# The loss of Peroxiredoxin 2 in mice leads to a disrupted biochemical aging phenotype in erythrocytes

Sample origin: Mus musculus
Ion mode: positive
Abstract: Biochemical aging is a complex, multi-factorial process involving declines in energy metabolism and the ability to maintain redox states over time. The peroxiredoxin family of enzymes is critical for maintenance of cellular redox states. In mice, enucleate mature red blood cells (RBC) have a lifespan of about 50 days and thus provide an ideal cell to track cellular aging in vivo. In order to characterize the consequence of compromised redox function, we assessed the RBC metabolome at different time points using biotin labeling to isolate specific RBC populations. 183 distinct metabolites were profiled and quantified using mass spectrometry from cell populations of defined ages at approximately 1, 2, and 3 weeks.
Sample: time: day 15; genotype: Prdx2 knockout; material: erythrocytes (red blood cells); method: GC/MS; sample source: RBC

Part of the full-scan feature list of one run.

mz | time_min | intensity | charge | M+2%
222.2 | 14.72 | 1.5e5 | - | -
244.5 | 14.72 | 1.3e5 | - | -
463.5 | 14.72 | 1.0e5 | - | -
288.4 | 14.72 | 9.7e4 | - | -
237.3 | 14.72 | 8.1e4 | - | -
264.4 | 14.72 | 7.4e4 | - | -
461.1 | 14.72 | 6.4e4 | - | -
299.0 | 14.73 | 2.5e5 | - | -
225.2 | 14.73 | 1.9e5 | - | -
314.3 | 14.73 | 1.8e5 | - | -
265.1 | 14.73 | 1.7e5 | - | -
251.2 | 14.73 | 1.7e5 | - | -
303.2 | 14.73 | 1.7e5 | - | -
114.0 | 14.73 | 1.5e5 | - | -
243.4 | 14.73 | 1.4e5 | - | -
430.0 | 14.73 | 1.3e5 | - | -
87.1 | 14.73 | 1.2e5 | - | -
315.5 | 14.73 | 1.2e5 | - | -
223.1 | 14.73 | 1.1e5 | - | -
286.1 | 14.73 | 1.0e5 | - | -
88.3 | 14.73 | 1.0e5 | - | -
442.2 | 14.73 | 9.7e4 | - | -
270.3 | 14.73 | 9.1e4 | - | -
344.7 | 14.73 | 8.9e4 | - | -
417.0 | 14.73 | 8.0e4 | - | -
278.2 | 14.73 | 7.9e4 | - | -
362.1 | 14.73 | 7.9e4 | - | -
321.4 | 14.73 | 7.4e4 | - | -
337.0 | 14.73 | 7.4e4 | - | -
387.2 | 14.73 | 7.4e4 | 1 | -
452.4 | 14.73 | 6.9e4 | - | -
310.4 | 14.73 | 6.7e4 | - | -
320.8 | 14.73 | 6.4e4 | - | -
456.4 | 14.73 | 2.5e5 | - | -
65.1 | 14.73 | 2.5e5 | - | -
365.8 | 14.73 | 2.5e5 | - | -
339.3 | 14.73 | 2.5e5 | - | -
180.3 | 14.73 | 2.4e5 | - | -
168.2 | 14.73 | 2.4e5 | - | -
114.3 | 14.73 | 2.4e5 | - | -
66.2 | 14.73 | 2.4e5 | - | -
323.9 | 14.73 | 2.2e5 | - | -
232.7 | 14.73 | 2.1e5 | - | -
364.8 | 14.73 | 1.9e5 | - | -
271.3 | 14.73 | 1.9e5 | - | -
239.2 | 14.73 | 1.8e5 | - | -
312.3 | 14.73 | 1.8e5 | - | -
140.2 | 14.73 | 1.8e5 | - | -
230.3 | 14.73 | 1.8e5 | - | -
287.4 | 14.73 | 1.8e5 | - | -
269.2 | 14.73 | 1.7e5 | - | -
210.2 | 14.73 | 1.7e5 | - | -
297.2 | 14.73 | 1.7e5 | - | -
284.3 | 14.73 | 1.6e5 | - | -
285.3 | 14.73 | 1.6e5 | - | -
60.1 | 14.73 | 1.6e5 | - | -
242.4 | 14.73 | 1.6e5 | - | -
323.1 | 14.73 | 1.6e5 | - | -
348.7 | 14.73 | 1.4e5 | - | -
272.4 | 14.73 | 1.3e5 | - | -
364.0 | 14.73 | 1.3e5 | - | -
295.2 | 14.73 | 1.3e5 | 1 | -
102.1 | 14.73 | 1.3e5 | - | -
240.3 | 14.73 | 1.2e5 | - | -
346.2 | 14.73 | 1.2e5 | - | -
345.4 | 14.73 | 1.1e5 | - | -
268.2 | 14.73 | 1.1e5 | - | -
315.1 | 14.73 | 1.1e5 | - | -
316.5 | 14.73 | 1.1e5 | - | -
317.3 | 14.73 | 1.0e5 | - | -
298.1 | 14.73 | 9.9e4 | - | -
226.2 | 14.73 | 9.4e4 | - | -
441.2 | 14.73 | 9.1e4 | - | -
236.3 | 14.73 | 9.0e4 | - | -
320.1 | 14.73 | 8.1e4 | - | -
322.3 | 14.73 | 8.0e4 | - | -
337.8 | 14.73 | 7.8e4 | - | -
224.1 | 14.73 | 7.5e4 | - | -
251.9 | 14.73 | 6.5e4 | - | -
416.3 | 14.73 | 6.1e4 | - | -
300.3 | 14.74 | 2.4e5 | - | -
289.2 | 14.74 | 1.7e5 | - | -
250.4 | 14.74 | 1.6e5 | - | -
243.0 | 14.74 | 1.1e5 | - | -
225.6 | 14.74 | 1.1e5 | - | -
103.8 | 14.74 | 1.1e5 | - | -
349.3 | 14.74 | 1.0e5 | - | -
322.0 | 14.74 | 8.1e4 | - | -
266.2 | 14.74 | 7.5e4 | - | -
290.2 | 14.74 | 6.2e4 | - | -
292.2 | 14.74 | 6.0e4 | - | -
401.0 | 14.75 | 1.4e5 | - | -
204.8 | 14.75 | 1.6e5 | - | -
159.5 | 14.75 | 1.0e5 | - | -
164.8 | 14.76 | 9.9e4 | - | -
399.0 | 14.76 | 8.1e4 | - | -
165.4 | 14.76 | 6.9e4 | - | -
385.2 | 14.77 | 6.4e4 | - | -
190.5 | 14.77 | 1.6e5 | - | -
327.8 | 14.77 | 6.3e4 | - | -
